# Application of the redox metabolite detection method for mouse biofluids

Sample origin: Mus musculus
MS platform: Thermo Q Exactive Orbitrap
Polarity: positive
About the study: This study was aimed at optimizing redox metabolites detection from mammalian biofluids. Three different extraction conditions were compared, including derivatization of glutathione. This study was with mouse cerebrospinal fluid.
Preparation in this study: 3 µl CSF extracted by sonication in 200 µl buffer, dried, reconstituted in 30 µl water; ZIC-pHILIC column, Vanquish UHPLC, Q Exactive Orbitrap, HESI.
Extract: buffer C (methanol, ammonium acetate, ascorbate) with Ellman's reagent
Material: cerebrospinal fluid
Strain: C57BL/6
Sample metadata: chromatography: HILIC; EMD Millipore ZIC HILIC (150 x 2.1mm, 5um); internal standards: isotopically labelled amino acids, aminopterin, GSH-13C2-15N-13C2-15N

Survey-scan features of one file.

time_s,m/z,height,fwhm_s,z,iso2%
226,158.190,2.3e4,12,-,-
226,142.086,2.1e4,41,-,-
227,127.086,1.1e5,19,-,-
227,449.980,8.5e4,6,-,-
227,370.431,3.7e4,28,-,-
227,289.273,3.5e4,22,-,-
227,169.133,3.5e4,20,-,-
227,168.065,3.5e4,18,-,-
227,91.054,2.6e4,10,-,-
227,185.117,2.5e4,20,-,-
228,752.513,3.1e4,13,-,-
228,418.931,3.0e4,12,-,-
228,168.138,2.9e4,13,-,-
228,111.055,2.5e4,12,-,-
228,198.112,2.3e4,6,-,-
228,278.268,2.2e4,20,-,-
230,445.120,3.8e4,10,-,-
230,150.055,3.4e4,16,-,-
230,256.175,3.2e4,29,-,-
230,111.117,3.0e4,51,-,-
230,175.112,2.6e4,22,-,-
230,336.104,2.3e4,22,-,-
230,229.085,2.1e4,15,-,-
231,373.015,3.9e4,29,-,-
231,193.122,3.6e4,82,-,-
231,196.126,2.7e4,9,-,-
231,151.116,2.5e4,13,-,-
233,510.310,4.3e4,59,-,-
233,99.055,3.3e4,31,-,-
233,319.283,3.1e4,41,-,-
233,237.169,3.0e4,25,-,-
233,658.509,3.0e4,10,-,-
233,665.465,2.7e4,7,-,-
233,329.159,2.5e4,12,-,-
234,131.034,4.1e4,13,-,-
234,361.221,3.3e4,44,-,-
234,123.080,3.0e4,53,-,-
236,98.984,4.3e4,16,-,-
236,232.154,3.1e4,16,-,-
237,230.139,3.5e4,18,-,-
